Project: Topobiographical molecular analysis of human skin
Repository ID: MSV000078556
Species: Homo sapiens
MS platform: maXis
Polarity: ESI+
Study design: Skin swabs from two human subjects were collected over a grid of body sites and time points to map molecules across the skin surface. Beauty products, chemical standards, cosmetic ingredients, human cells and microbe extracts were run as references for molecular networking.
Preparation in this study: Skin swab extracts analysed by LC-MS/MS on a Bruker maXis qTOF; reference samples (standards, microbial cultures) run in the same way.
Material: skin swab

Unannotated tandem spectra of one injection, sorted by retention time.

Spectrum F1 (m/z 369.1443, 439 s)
Ion m/z = 369.1450 105.0329 366.1407 367.1393 177.0863 289.0332 275.0857 361.0874 227.0952 346.2171 323.1176 123.0442 159.0324 204.0239 201.1113 307.0404 128.0168 166.9976
abundance = 100 27 22 19 17 12 10 8 8 7 7 7 7 7 7 7 6 6

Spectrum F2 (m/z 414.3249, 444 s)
Ion m/z = 414.3268 177.0888 273.0284 406.1835 269.1705 106.0448 185.0799 395.3673 114.0885 171.0664 273.2337 315.2606 339.1031 405.2664 178.0931 401.2206 137.1286 273.1643
abundance = 100 33 16 13 11 11 11 11 10 10 10 10 10 10 10 10 9 9

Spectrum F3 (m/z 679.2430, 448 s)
Ion m/z = 365.1343 337.1026 366.1369 338.1047 367.1399 339.1124 225.1787 227.1341 141.1150 187.1466 365.2448 395.2588 400.2787 233.0995 263.1763 368.1506 154.9872 243.1125
abundance = 100 60 19 16 6 3 2 2 2 2 2 2 2 2 2 2 2 2

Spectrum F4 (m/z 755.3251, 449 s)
Ion m/z = 365.1331 337.0932 366.1364 252.0546 135.0782 184.0724 365.0367 95.0503 216.1245 683.4006 123.0760 338.1096 357.0883 455.2356 243.0970 360.9156 587.3201 105.0317
abundance = 100 13 11 10 8 7 7 7 7 7 6 6 6 6 6 6 6 6

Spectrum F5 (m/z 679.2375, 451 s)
Ion m/z = 365.1333 337.1028 366.1357 338.1084 339.1053 379.3238 367.1406 677.3958 105.0298 149.0603 411.1998 661.4138 428.2286 150.0912 379.2478 451.3079 227.1253 233.1058
abundance = 100 54 28 16 5 4 4 3 3 3 3 3 3 2 2 2 2 2

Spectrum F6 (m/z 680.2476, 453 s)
Ion m/z = 365.1341 337.1040 366.1370 338.1048 367.2372 367.1384 339.1074 109.1008 340.1090 163.1080 145.0629 191.1388 227.1313 658.2983 117.0723 177.1102 237.1666 317.8820
abundance = 100 42 30 10 4 3 3 2 2 2 2 2 2 2 2 2 2 2

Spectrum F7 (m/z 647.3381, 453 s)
Ion m/z = 337.1021 647.3375 338.1057 365.1472 644.4510 175.1050 357.2351 149.0602 205.0894 396.3429 211.1728 336.7715 231.2125 296.2023 115.0760 229.1372 229.1854 301.1708
abundance = 100 58 9 9 9 7 7 7 7 7 7 7 7 7 6 6 6 6

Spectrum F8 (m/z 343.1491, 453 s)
Ion m/z = 163.0735 105.0311 164.0780 165.0817 106.0305 341.2778 81.9591 100.0056 123.0805 310.2294 116.9605 315.9354 328.0899 127.1186 228.1422 279.2344 327.0744
abundance = 100 34 15 11 10 9 6 5 5 5 5 5 4 4 4 4 4

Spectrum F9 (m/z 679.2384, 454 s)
Ion m/z = 365.1342 337.1037 366.1367 338.1043 367.1446 178.0932 377.2395 460.0249 176.0297 371.2549 336.9576 338.0241 224.9433 509.8677 601.2547 119.0858 163.0825 219.1515
abundance = 100 49 30 9 4 2 2 2 2 2 2 2 2 2 2 2 2 2

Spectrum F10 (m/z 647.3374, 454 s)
Ion m/z = 337.1020 647.3351 527.3876 366.1318 114.1013 171.1107 338.0999 99.0437 397.2260 126.0539 212.0491 566.3920 144.0732 284.9746 111.0783 379.2928 561.3923 149.0589
abundance = 100 27 17 13 11 11 11 11 10 10 10 10 9 9 9 9 9 8

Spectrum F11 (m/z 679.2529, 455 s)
Ion m/z = 365.1346 337.1041 366.1382 338.1064 367.1404 243.0981 164.0820 677.4653 677.4151 663.4607 672.0662 439.2550 607.3593 566.0374 585.3757 291.1599 677.5252 207.0587
abundance = 100 44 20 10 4 3 2 2 2 2 2 1 1 1 1 1 1 1

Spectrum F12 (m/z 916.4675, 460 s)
Ion m/z = 177.1458 377.3125 105.0661 577.4829 678.1928 790.2332 123.0813 178.1496 201.1736 599.4736 111.0774 705.5672 322.0309 545.4062 578.4885 255.2406 799.6503 546.1295
abundance = 100 36 35 19 18 16 12 12 11 11 11 8 8 7 7 6 6 5

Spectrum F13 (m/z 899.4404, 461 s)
Ion m/z = 177.1460 377.3138 577.4835 578.4883 105.0655 378.3168 778.6522 705.5673 201.1764 178.1482 777.6489 706.5802 255.2342 183.1532 111.0792 123.0816 353.3188 101.0882
abundance = 100 67 46 22 19 18 14 11 10 9 9 8 6 6 6 4 4 3

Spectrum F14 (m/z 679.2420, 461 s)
Ion m/z = 365.2508 337.2088 366.2538 338.2137 367.2502 339.2107 277.3059 677.6412 525.1248 183.1795 119.1235 469.3442 593.4788 368.0499 435.4680 609.6263 103.1074 253.0050
abundance = 100 49 19 12 6 5 5 5 4 4 4 3 3 3 3 3 3 3

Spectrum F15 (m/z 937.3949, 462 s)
Ion m/z = 684.2712 105.1351 307.3524 340.3302 363.2339 263.3046 635.9014 721.7121 472.4669 685.8798 798.6296 365.3742 924.2731
abundance = 100 96 91 91 91 87 87 87 83 83 83 61 61

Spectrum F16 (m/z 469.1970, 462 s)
Ion m/z = 466.7001 177.2020 457.4707 439.4346 449.6679 368.3995 363.9924 400.4492 343.2311 395.4669 440.4303 105.0977 106.1038 157.1805 197.1269 231.2381 451.6743 459.4380
abundance = 100 64 56 54 54 49 41 41 39 38 38 36 36 36 34 34 34 34

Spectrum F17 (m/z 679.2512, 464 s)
Ion m/z = 365.1344 337.1033 366.1362 338.1060 367.1389 297.1750 339.1167 677.4194 223.1311 379.2451 193.1203 209.1496 253.0807 444.1019 335.1755 421.3039 357.2352 377.2242
abundance = 100 83 35 16 8 5 3 3 3 3 3 3 3 3 2 2 2 2

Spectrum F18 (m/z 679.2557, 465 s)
Ion m/z = 365.1341 337.1022 366.1366 338.1058 367.1426 677.4078 676.5420 677.4489 607.4619 401.4811 537.4219 117.0874 139.1124 148.1175 175.1576 363.6935 511.3816 266.1456
abundance = 100 43 16 12 6 3 3 3 2 2 2 2 2 2 2 2 2 2

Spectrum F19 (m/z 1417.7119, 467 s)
Ion m/z = 1417.7153 1415.7405 978.9268 1414.7977 298.8430 552.0107 377.1972 455.2573 177.0887 1413.7734 201.1171 202.1164 1414.7321 141.0915 401.1962 676.3200 432.2702 601.3151
abundance = 100 16 12 12 11 11 11 11 10 10 9 9 9 9 9 9 9 9

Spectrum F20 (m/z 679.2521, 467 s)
Ion m/z = 365.1347 337.1050 366.1379 338.1056 367.1422 677.4538 368.1394 357.7615 592.5699 205.0183 367.1979 505.3884 597.3320 622.4798 131.0649 199.9993 253.0800 326.2884
abundance = 100 46 22 19 4 4 3 2 2 2 2 2 2 2 2 2 2 2

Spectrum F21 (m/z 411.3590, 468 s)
Ion m/z = 411.3597 177.0883 396.4206 396.3704 129.0743 374.2757 409.2846 252.0468 254.2134 121.0989 128.0595 153.0799 270.0127 98.1021 120.0598 133.0983 149.0796 192.9102
abundance = 100 20 8 7 5 5 5 5 5 4 4 4 4 4 4 4 4 4

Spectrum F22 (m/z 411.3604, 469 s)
Ion m/z = 411.3605 177.0917 105.0321 396.4188 409.3406 202.1089 341.2481 205.1177 131.0858 198.1392 93.0662 175.1338 251.0471 273.1749 107.0853 271.2129 393.3537 252.0491
abundance = 100 12 7 7 7 6 6 5 4 4 4 4 4 4 4 4 4 4

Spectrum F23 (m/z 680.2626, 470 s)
Ion m/z = 365.1336 337.1033 366.1381 338.1058 339.1101 367.1463 677.5295 95.0871 483.3658 203.1463 351.2029 117.0679 289.2426 365.0784 367.2498 439.3503 325.2222 446.1189
abundance = 100 42 20 9 6 5 3 3 3 2 2 2 2 2 2 2 2 2

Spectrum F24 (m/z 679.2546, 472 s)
Ion m/z = 365.1340 337.1024 366.1371 338.1073 367.1426 231.1428 135.1221 609.5116 233.1846 664.4489 209.0804 337.1618 472.3185 241.1388 429.2040 439.0421 249.0287 327.2368
abundance = 100 52 39 18 6 3 3 3 3 3 3 3 3 3 3 3 2 2

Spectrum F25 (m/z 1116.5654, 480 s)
Ion m/z = 1116.5769 177.0900 377.1935 105.0312 599.2853 745.3439 183.0993 746.3546 545.2311 799.3751 999.5045 121.1034 201.1103 577.3052 923.4644 111.0466 383.2020 277.1553
abundance = 100 83 38 36 35 30 26 24 23 20 15 13 13 13 13 12 12 12

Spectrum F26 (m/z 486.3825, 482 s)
Ion m/z = 486.3825 142.1124 245.0633 310.7514 95.0833 407.3103 141.1147 120.0859 247.0592 299.2967 483.3530 173.1505 353.8498 447.3868 453.3556
abundance = 100 18 17 17 16 16 15 15 15 15 15 14 14 14 12

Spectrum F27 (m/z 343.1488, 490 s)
Ion m/z = 163.0742 105.0318 164.0759 301.1776 159.0781 303.1648 289.2867 179.1001 211.1265 165.0766 325.1971 341.1932 227.1591
abundance = 100 68 22 10 10 8 7 7 7 7 7 7 5

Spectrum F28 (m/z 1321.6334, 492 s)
Ion m/z = 1321.6340 1318.6943 1317.6783 745.3407 177.0891 377.1976 800.3981 945.4443 545.2297 1199.5935 999.4855 799.3872 1319.6764 1316.6610 599.2856 401.2192 256.1611 946.4531
abundance = 100 9 7 6 6 5 3 3 3 3 3 3 3 3 3 2 2 2

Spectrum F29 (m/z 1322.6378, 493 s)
Ion m/z = 1322.6322 945.4500 208.1211 1318.6724 177.0921 207.1099 745.3405 295.1455 439.4084 481.2740 800.3707 948.4613 1154.3126 1157.2731 1200.6112 131.0857 545.2163 946.4376
abundance = 100 12 8 8 8 7 7 6 6 6 6 6 6 6 6 5 5 5

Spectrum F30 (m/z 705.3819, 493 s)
Ion m/z = 365.1331 705.3824 366.1408 586.4365 367.1448 585.4300 702.5234 604.4316 537.3705 703.5027 490.0324 193.0453 270.2150 217.1924 277.1714 343.2157 497.3832 702.3442
abundance = 100 30 10 8 6 6 5 4 4 4 4 4 4 4 3 3 3 3

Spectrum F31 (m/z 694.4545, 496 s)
Ion m/z = 694.4521 229.1266 97.1023 386.2864 424.7711 158.1266 175.1323 185.1286 213.1041 233.1754 337.2750 249.1197 270.2414 382.1088 416.3315 681.4684 275.0804 298.2622
abundance = 100 19 11 11 11 11 11 11 11 11 11 10 10 10 10 10 10 10

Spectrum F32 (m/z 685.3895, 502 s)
Ion m/z = 685.3922 303.9165 401.2204 651.4835 388.2662 216.1420 682.6525 185.1259 97.0984 172.0690 429.2576 215.1756 153.1217 209.1523 342.2627 361.2519 369.2730 654.5083
abundance = 100 10 10 9 9 8 8 8 7 7 7 7 7 7 7 7 7 7

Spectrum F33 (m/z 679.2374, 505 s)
Ion m/z = 365.1336 337.1035 366.1366 338.1063 367.1414 361.2365 677.4710 267.0869 283.2637 411.0826 163.0698 173.0615 352.2024 405.3185 538.5111 183.1188 261.1790 467.3540
abundance = 100 53 18 10 10 7 6 5 4 4 4 4 4 4 4 4 4 4

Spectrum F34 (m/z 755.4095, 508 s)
Ion m/z = 365.1344 366.1384 367.1374 243.1840 161.1259 371.2434 361.2332 141.1127 185.1260 269.7237 516.3844 365.0484 368.1394 736.5848 742.5648 232.1900 662.4725 671.5301
abundance = 100 19 16 8 8 8 7 7 7 7 7 7 7 7 7 6 6 6

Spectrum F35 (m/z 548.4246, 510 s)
Ion m/z = 548.4224 539.9116 540.4106 542.3950 117.0890 542.8952 173.1526 269.7227 115.1090 337.1038 444.3471 289.2357 205.0779 328.7424 533.4760 214.1502 417.3138 540.5031
abundance = 100 55 36 34 23 18 17 15 14 11 11 9 9 9 8 8 8 8

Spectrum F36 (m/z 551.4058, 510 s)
Ion m/z = 548.9258 548.4244 551.4027 549.4213 539.9104 295.2247 540.4174 115.1079 542.3920 301.2155 233.1724 277.2166 542.9203 231.1943 543.4079 549.3670 397.7807 168.9097
abundance = 100 86 68 50 49 45 44 41 41 36 35 34 30 28 28 26 25 24

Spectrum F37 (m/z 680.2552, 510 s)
Ion m/z = 365.1342 337.1034 366.1366 338.1060 367.1409 105.0378 327.1900 664.9870 95.0483 295.2312 172.1029 267.1544 301.9060 368.1451 423.2400 239.1608 247.8285 250.9021
abundance = 100 41 32 10 9 5 5 5 5 5 5 5 4 4 4 4 4 4

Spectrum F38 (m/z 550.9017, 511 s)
Ion m/z = 550.9017 548.4251 539.9121 548.9236 540.4134 542.8937 542.3925 173.1505 540.9197 117.0892 115.1085 539.5096 543.3876 277.2136 295.2277 272.1942 549.3738 231.1908
abundance = 100 53 43 36 36 30 27 25 23 22 16 14 14 14 12 11 10 9

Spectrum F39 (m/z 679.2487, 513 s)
Ion m/z = 365.1341 337.1034 366.1402 338.1067 367.1395 173.1505 283.2628 174.9840 379.2501 677.4608 327.2405 117.0917 357.2125 417.3058 663.6550 209.1178 252.1856 267.1747
abundance = 100 72 15 13 9 8 7 6 5 5 5 5 5 5 5 5 5 5

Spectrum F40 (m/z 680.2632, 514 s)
Ion m/z = 365.1336 337.1037 366.1368 338.1082 367.1319 337.2889 125.0558 185.1340 207.2103 677.5456 105.0338 293.2227 301.2191 524.8537 671.4424 186.1228 205.1178 331.1436
abundance = 100 52 37 26 8 5 5 5 5 5 4 4 4 4 4 4 4 4

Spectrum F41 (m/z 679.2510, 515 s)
Ion m/z = 365.1337 337.1029 366.1362 338.1089 367.1372 629.4800 105.0379 283.2633 417.2937 204.1679 364.8813 117.0874 214.1620 244.1647 340.1219 384.1404 125.0936 335.1899
abundance = 100 57 24 13 11 5 5 5 4 4 4 4 4 4 4 4 4 4

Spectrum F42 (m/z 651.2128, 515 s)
Ion m/z = 337.1034 338.1059 365.1451 325.1687 648.9357 107.0813 111.0448 151.1111 341.2191 500.1457 227.2002 181.9504 303.2203 115.1080 157.1008 167.1059 293.1989 313.2729
abundance = 100 55 11 9 9 8 8 8 8 8 8 7 7 7 7 7 7 7

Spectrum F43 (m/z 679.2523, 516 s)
Ion m/z = 365.1334 337.1033 366.1369 338.1105 367.1379 677.4728 284.2639 677.5978 675.4873 231.1943 283.2656 677.4359 368.1601 357.2689 362.9318 141.0702 159.1133 268.1246
abundance = 100 39 31 12 6 4 3 3 3 3 3 3 2 2 2 2 2 2

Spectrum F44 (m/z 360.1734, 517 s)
Ion m/z = 163.0736 105.0320 164.0773 106.0348 165.0802 275.0441 105.9854 317.1732 204.9896 307.1797 232.9145
abundance = 100 29 14 5 4 3 2 2 2 2 2

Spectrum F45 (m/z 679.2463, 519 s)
Ion m/z = 365.1329 337.1040 366.1404 338.1060 367.1431 284.2648 175.1259 283.2564 275.1958 173.1530 365.2137 328.2734 388.2466 233.1728 672.3079 677.4810 122.0679 111.0761
abundance = 100 39 17 15 8 6 4 4 4 3 3 3 3 3 3 3 3 3

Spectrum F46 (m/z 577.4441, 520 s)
Ion m/z = 577.4442 568.9313 569.4346 227.1999 571.4088 298.7390 365.1349 338.1124 337.1063 569.9308 571.9136 175.1339 463.3675 575.4589 261.1091 327.7514 562.5258 568.2528
abundance = 100 42 34 19 19 19 17 16 15 12 12 11 11 11 11 10 10 10

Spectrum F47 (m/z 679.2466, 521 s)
Ion m/z = 365.1342 337.1032 366.1390 338.1103 677.4567 367.1448 283.2630 339.1047 677.6111 676.6292 676.5211 131.0898 231.1852 549.9055 109.0550 123.1157 267.1630 285.2699
abundance = 100 47 22 10 8 5 4 4 4 4 3 3 3 3 3 3 3 3

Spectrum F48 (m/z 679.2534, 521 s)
Ion m/z = 365.1342 337.1025 366.1384 338.1061 367.1405 677.4536 105.0338 677.5157 301.7265 339.0984 159.1207 677.6000 214.1532 283.2597 295.1903 157.1182 327.7478 383.1607
abundance = 100 59 40 16 8 6 5 4 4 4 4 4 4 4 4 3 3 3

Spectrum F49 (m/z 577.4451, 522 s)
Ion m/z = 577.4454 568.9320 569.4339 571.4081 569.9333 337.1042 298.7375 173.1530 115.1078 261.1063 174.1565 327.7562 572.4136 365.1304 214.1503 269.7135 347.2879 571.9144
abundance = 100 45 30 17 16 12 12 10 9 9 8 8 8 7 6 6 6 5

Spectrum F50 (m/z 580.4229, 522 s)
Ion m/z = 580.4218 577.9423 577.4465 571.4085 568.9312 569.4295 578.4465 569.9391 173.1512 115.1079 330.2374 117.0895 291.2179 272.1944 347.2683 570.4541 571.9110 576.7681
abundance = 100 72 66 42 41 41 39 27 26 25 20 19 16 16 16 14 14 12

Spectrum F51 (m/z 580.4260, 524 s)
Ion m/z = 580.4237 577.4436 577.9470 173.1507 568.9341 569.4301 571.4099 578.4473 115.1069 272.1944 578.3858 571.9084 298.7344 330.2469 337.1006 569.9284 175.1313 267.1564
abundance = 100 77 65 40 37 32 32 26 24 20 17 16 15 15 15 15 15 15

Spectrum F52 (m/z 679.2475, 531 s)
Ion m/z = 365.1338 337.1035 366.1366 663.4485 338.1066 664.4522 439.1983 367.1392 383.1414 261.1098 677.5117 283.2629 384.1363 327.0850 677.4495 309.2650 541.3605 677.6020
abundance = 100 60 19 16 13 6 6 5 5 4 4 3 3 3 3 3 2 2

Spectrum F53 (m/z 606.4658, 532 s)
Ion m/z = 606.4648 597.9521 598.4540 365.1311 600.4298 269.7189 598.9666 117.0890 115.1111 255.2247 603.4520 173.1538 423.3564 599.4561 267.1584 310.7199 604.5649 600.9202
abundance = 100 32 29 26 16 14 13 11 10 10 10 9 9 9 9 9 9 7

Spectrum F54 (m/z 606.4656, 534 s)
Ion m/z = 606.4659 598.4574 597.9527 600.4330 365.1311 598.9583 173.1508 600.9351 269.7208 115.1110 521.2095 261.1061 233.1722 604.5535 255.2261 117.0888 487.3199 175.1313
abundance = 100 31 25 15 14 14 11 11 7 5 5 5 5 5 4 4 4 4

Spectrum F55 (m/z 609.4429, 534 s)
Ion m/z = 609.4435 606.4648 606.9684 598.4547 607.4696 600.4279 598.9516 173.1522 607.4276 597.9530 267.1562 365.1320 117.0906 600.9379 601.4351 269.7191 214.1554 595.3309
abundance = 100 97 95 70 48 35 27 26 22 18 15 15 14 14 13 13 12 12

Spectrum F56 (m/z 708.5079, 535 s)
Ion m/z = 365.1346 663.4521 439.2018 366.1378 383.1382 664.4546 495.2660 708.5064 327.0752 440.2027 496.2627 607.3936 328.0857 147.1175 705.6125 367.1396 235.1593 706.5648
abundance = 100 26 18 18 16 14 14 14 12 7 6 5 4 4 4 3 3 3

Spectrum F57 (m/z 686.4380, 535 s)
Ion m/z = 686.4423 328.0739 683.0063 641.4871 184.8962 365.1298 245.1381 270.7224 678.0222 117.0899 682.7258 237.1452 353.2444 193.1286 329.0810 418.7898 666.4584 683.5104
abundance = 100 13 13 12 11 11 10 9 9 9 9 8 8 8 8 8 8 8

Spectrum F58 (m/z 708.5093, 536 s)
Ion m/z = 365.1353 366.1364 663.4510 708.5065 439.2020 383.1365 664.4518 327.0758 367.1389 440.2058 665.4614 495.2668 384.1392 496.2640 607.3984 706.5552 337.1057 251.0511
abundance = 100 37 27 22 18 14 14 10 7 7 6 6 4 4 4 3 3 3

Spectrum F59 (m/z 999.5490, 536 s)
Ion m/z = 337.1039 338.1066 685.4350 686.4275 339.1106 999.5510 421.2794 666.4548 133.0136 249.1105 534.9546 991.0131 336.8499 962.6969 170.9626 270.1959 401.2145 498.2846
abundance = 100 43 21 11 9 6 4 4 4 4 4 4 4 3 3 3 3 3

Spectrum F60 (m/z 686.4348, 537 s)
Ion m/z = 686.4397 666.4646 272.1952 684.5074 496.2628 665.4484 119.0815 350.2278 389.3053 401.2741 456.3141 206.1300 214.1496 277.2182 515.8605 365.1372 466.3191 667.4728
abundance = 100 22 13 11 10 10 9 9 9 9 9 8 8 8 8 8 8 8

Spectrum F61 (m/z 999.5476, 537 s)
Ion m/z = 337.1035 338.1056 685.4335 686.4461 339.1049 665.4388 663.4531 223.1013 338.1740 417.2044 496.2717 664.4577 687.4388 863.3223 439.1966 789.5978 145.1036 283.1384
abundance = 100 25 12 11 4 3 3 3 2 2 2 2 2 2 2 2 2 2

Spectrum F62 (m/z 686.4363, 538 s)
Ion m/z = 686.4351 665.4478 272.1958 441.2046 683.4681 235.1561 365.1405 683.5378 666.6511 498.2603 667.4528 195.1368 302.2102 683.5234 162.0584 221.1544 282.2759 293.1988
abundance = 100 14 9 8 8 7 7 6 6 6 6 5 5 5 5 5 5 5

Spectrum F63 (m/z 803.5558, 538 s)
Ion m/z = 141.1118 803.5557 112.0862 283.2609 495.2624 733.5039 439.2013 383.1463 734.4938 128.9543 306.1597 547.4607 653.4763 309.1762 157.1232 291.1530 508.2617 107.9636
abundance = 100 41 20 20 20 16 11 11 11 9 9 9 9 9 8 8 8 8

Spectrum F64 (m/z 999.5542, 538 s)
Ion m/z = 337.1034 338.1071 685.4288 686.4351 335.1782 339.1095 999.5412 687.4359 851.9451 353.1994 397.2061 231.2064 336.1478 352.1241 355.1113 149.0384 217.0872 335.2213
abundance = 100 17 15 13 6 6 5 3 3 3 3 2 2 2 2 2 2 2

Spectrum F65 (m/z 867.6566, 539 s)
Ion m/z = 867.6577 173.1515 231.1969 117.0914 255.2303 309.2762 115.1098 863.6827 233.1724 115.0781 864.6226 786.0460 864.7103 782.3683 465.3564 865.6937 175.1301 185.1259
abundance = 100 37 25 25 16 16 15 13 13 12 12 11 11 11 10 10 10 10

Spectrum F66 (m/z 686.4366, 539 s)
Ion m/z = 686.4368 665.4557 666.4641 328.0788 173.1555 384.1401 147.1173 403.2381 667.4552 683.5444 232.1776 287.2713 319.1733 440.3135 118.0920 207.1443 215.1539 383.1454
abundance = 100 15 14 12 9 8 8 8 8 7 7 6 6 6 6 6 6 6

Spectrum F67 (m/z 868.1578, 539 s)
Ion m/z = 868.1569 173.1515 233.1773 289.2351 255.2290 865.6646 309.2737 865.7360 160.1455 625.5283 298.7396 115.1102 432.3316 865.6271 197.1173 115.0866 327.2223 698.5875
abundance = 100 31 19 14 14 13 12 11 9 9 8 8 8 8 8 7 7 7

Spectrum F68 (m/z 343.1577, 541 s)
Ion m/z = 163.0735 105.0309 164.0771 107.9656 253.1810 305.2106 260.0057 309.2013 129.0513 223.1261 293.2193 307.1901 106.0346 221.1159 307.1518 125.1002 261.1064 327.0776
abundance = 100 56 13 5 5 5 5 5 5 5 5 5 4 4 4 4 4 4

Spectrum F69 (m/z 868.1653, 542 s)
Ion m/z = 868.1574 173.1533 233.1731 117.0890 865.6595 231.1988 115.1114 371.2359 175.1301 429.3070 405.3305 107.8810 118.0920 864.4380 866.6265 214.1576 429.1011 560.7657
abundance = 100 26 19 12 12 12 11 10 10 9 8 7 7 7 7 7 7 7

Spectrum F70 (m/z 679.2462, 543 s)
Ion m/z = 365.1350 663.4514 337.1020 551.3276 366.1360 495.2627 664.4550 607.3875 552.3289 496.2668 338.1070 367.1400 439.2019 608.3942 665.4490 679.2477 497.2744 283.2639
abundance = 100 58 55 35 27 23 23 19 13 13 8 7 6 5 5 4 4 4

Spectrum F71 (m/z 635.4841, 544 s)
Ion m/z = 635.4861 337.1011 626.9707 115.1101 627.9752 365.1315 283.2628 627.4808 319.2304 632.5975 211.0929 325.1922 299.2383 415.8369 626.4442 269.7167 619.4592 632.4852
abundance = 100 24 21 18 15 15 14 13 10 9 8 8 7 7 7 7 7 7

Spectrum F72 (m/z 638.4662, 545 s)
Ion m/z = 635.9892 638.4651 635.4930 636.4858 627.4794 629.4532 626.9733 173.1478 337.1009 115.1096 628.4714 233.1766 231.1933 273.1056 197.0745 231.0915 589.3168 626.7634
abundance = 100 94 63 53 19 14 13 11 10 9 9 8 7 7 6 6 6 6

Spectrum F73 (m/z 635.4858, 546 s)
Ion m/z = 635.4887 626.9735 627.4734 173.1529 231.2001 629.4581 117.0892 633.4446 115.1103 365.1349 629.9600 427.2951 618.4582 175.1287 298.7329 389.2478 369.2602 628.4717
abundance = 100 20 14 13 9 8 8 7 7 7 6 6 6 5 5 5 5 5

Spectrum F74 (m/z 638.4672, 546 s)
Ion m/z = 638.4673 635.9901 635.4861 636.4890 627.9799 117.0902 173.1512 629.4552 115.1106 629.9537 174.1591 626.9824 231.1992 630.4603 298.7381 628.4802 301.2187 627.4807
abundance = 100 99 87 70 21 19 19 17 14 14 14 13 12 12 11 11 11 11
